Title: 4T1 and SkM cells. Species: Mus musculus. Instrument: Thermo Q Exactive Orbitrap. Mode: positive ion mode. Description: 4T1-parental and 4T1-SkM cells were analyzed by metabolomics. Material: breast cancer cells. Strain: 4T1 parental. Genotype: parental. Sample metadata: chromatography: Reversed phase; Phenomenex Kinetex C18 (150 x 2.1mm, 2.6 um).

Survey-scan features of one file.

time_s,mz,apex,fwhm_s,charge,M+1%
89,284.266,1.7e4,13,-,-
89,281.170,3.4e4,3,-,-
90,303.152,2.0e4,2,-,-
90,67.510,1.6e4,5,-,-
90,113.096,1.6e4,4,-,-
90,117.055,1.6e4,5,-,-
90,165.091,1.5e4,3,-,-
90,169.009,2.7e4,42,-,-
90,96.526,1.6e4,11,-,-
90,201.972,1.6e4,3,-,-
90,312.942,1.2e4,5,-,-
91,186.019,7.0e4,29,-,-
91,119.037,5.8e4,24,-,-
91,227.200,4.2e4,61,-,-
91,121.101,2.1e4,21,-,-
91,164.067,1.9e4,14,-,-
91,172.097,1.9e4,13,-,-
91,253.216,1.9e4,10,-,-
91,273.954,1.4e4,3,-,-
91,128.118,1.4e4,5,-,-
91,89.035,1.4e4,3,-,-
91,124.076,1.4e4,5,-,-
91,99.014,5.8e4,3,-,-
91,209.043,1.6e4,4,-,-
91,253.179,1.2e4,3,-,-
91,173.024,1.7e4,7,-,-
91,133.101,1.2e4,4,-,-
92,140.982,4.7e4,43,-,-
92,199.133,3.1e4,47,-,-
92,211.169,2.8e4,47,-,-
92,108.536,1.7e4,4,-,-
92,112.037,1.7e4,3,-,-
92,161.081,1.4e4,3,-,-
92,99.014,6.2e4,4,-,-
92,295.129,5.1e4,2,-,-
92,113.036,3.8e4,5,-,-
92,252.174,3.7e4,60,-,-
92,97.029,2.7e4,11,-,-
93,141.055,1.9e4,3,-,-
93,111.092,1.5e4,3,-,-
